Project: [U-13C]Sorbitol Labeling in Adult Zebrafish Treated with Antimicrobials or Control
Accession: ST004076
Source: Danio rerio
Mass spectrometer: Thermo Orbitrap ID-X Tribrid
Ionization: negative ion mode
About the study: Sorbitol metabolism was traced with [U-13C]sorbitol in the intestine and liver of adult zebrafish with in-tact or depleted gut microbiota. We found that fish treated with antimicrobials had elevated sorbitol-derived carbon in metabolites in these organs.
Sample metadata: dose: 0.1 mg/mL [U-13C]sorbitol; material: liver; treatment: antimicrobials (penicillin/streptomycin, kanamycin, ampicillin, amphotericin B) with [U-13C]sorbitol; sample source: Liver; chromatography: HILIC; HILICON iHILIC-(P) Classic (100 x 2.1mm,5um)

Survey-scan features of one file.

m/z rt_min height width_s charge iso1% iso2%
76.970 10.65 2.4e3 18 - - -
78.959 10.66 4.0e4 4 - - -
101.025 10.66 4.3e3 6 - - -
125.900 10.67 4.0e4 5 - - -
247.049 10.67 2.9e3 13 - - -
253.009 10.68 1.1e4 9 - - -
335.013 10.69 4.5e3 9 - - -
356.995 10.69 3.8e3 11 - - -
78.959 10.70 4.4e4 4 - - -
343.020 10.70 2.7e3 5 - - -
141.020 10.71 2.1e4 30 - - -
281.248 10.71 2.4e3 39 - - -
171.102 10.72 3.8e3 62 - - -
119.947 10.73 4.2e3 46 - - -
116.035 10.73 3.0e3 5 - - -
87.004 10.73 2.3e3 6 - - -
141.013 10.74 7.8e3 5 - - -
127.016 10.75 2.4e3 5 - - -
156.946 10.76 8.4e3 88 - - -
82.041 10.76 4.0e3 7 - - -
156.998 10.76 3.6e3 5 - - -
124.041 10.76 3.4e3 16 - - -
106.041 10.77 4.0e3 5 - - -
122.025 10.78 3.1e3 58 - - -
121.031 10.79 5.4e3 25 1 11 -
88.004 10.79 5.0e3 50 - - -
118.023 10.79 2.9e3 6 - - -
173.424 10.79 2.8e3 8 - - -
174.986 10.79 2.7e3 33 - - -
120.038 10.81 2.2e4 13 - - -
180.031 10.81 2.8e3 5 - - -
125.900 10.83 3.9e4 10 - - -
196.938 10.83 5.7e3 44 - - -
99.008 10.83 4.7e3 14 - - -
171.042 10.83 2.9e3 7 - - -
114.936 10.84 2.6e4 18 - - -
141.020 10.84 2.2e4 31 - - -
117.021 10.84 6.5e3 9 - - -
118.022 10.84 5.7e3 13 - - -
171.041 10.84 5.4e3 8 - - -
87.009 10.85 6.0e3 4 - - -
547.122 10.85 3.7e3 8 - - -
101.025 10.85 2.6e3 4 - - -
189.051 10.85 2.4e3 7 - - -
99.006 10.86 2.5e4 41 - - -
128.011 10.88 2.5e3 9 - - -
106.041 10.89 4.3e3 10 - - -
125.900 10.90 3.4e4 4 - - -
142.996 10.90 3.1e3 45 - - -
73.030 10.90 2.5e3 4 - - -
181.009 10.91 5.8e3 47 - - -
156.998 10.91 2.8e3 6 - - -
134.895 10.91 2.4e3 2 - - -
149.944 10.93 5.1e3 63 - - -
87.045 10.93 4.2e3 13 - - -
304.018 10.93 2.8e3 8 - - -
99.009 10.93 2.6e3 8 - - -
116.935 10.94 7.0e3 6 - - -
121.031 10.94 3.1e3 15 - - -
106.042 10.96 2.4e3 4 - - -
125.900 10.97 3.7e4 4 - - -
222.016 10.97 5.1e3 4 - - -
156.998 10.97 2.9e3 4 - - -
230.015 10.97 2.9e3 7 - - -
136.863 10.97 2.5e3 5 - - -
120.038 10.98 2.0e4 4 1 8 -
177.040 10.98 2.6e3 19 - - -
89.026 10.98 2.5e3 19 - - -
87.046 10.98 2.4e3 7 - - -
222.015 10.99 6.4e3 8 - - -
99.021 10.99 3.2e3 5 - - -
101.061 10.99 2.5e3 4 - - -
121.031 11.00 3.6e3 10 - - -
181.011 11.00 3.1e3 16 - - -
119.037 11.01 1.3e4 18 - - -
130.060 11.01 2.7e3 17 - - -
120.038 11.02 1.7e4 4 - - -
178.974 11.02 3.5e3 3 - - -
98.025 11.02 2.4e3 4 - - -
174.041 11.03 5.3e3 7 - - -
125.900 11.04 3.4e4 4 - - -
168.990 11.04 4.1e3 8 - - -
222.044 11.04 2.7e3 8 - - -
282.958 11.04 2.6e3 6 - - -
88.004 11.05 3.2e3 5 - - -
98.974 11.07 4.6e3 2 - - -
121.032 11.07 3.0e3 7 - - -
122.907 11.07 3.0e3 5 - - -
140.918 11.09 1.3e4 8 - - -
122.907 11.10 4.6e3 10 - - -
272.933 11.10 4.1e3 12 - - -
113.000 11.10 3.2e3 11 - - -
159.966 11.10 2.4e3 7 - - -
216.930 11.11 6.1e3 11 - - -
156.947 11.11 2.7e3 16 - - -
347.028 11.11 2.7e3 4 - - -
174.948 11.12 5.7e3 13 - - -
412.883 11.12 5.5e3 10 - - -
131.036 11.12 5.5e3 6 - - -
349.045 11.12 3.9e3 10 1 17 -
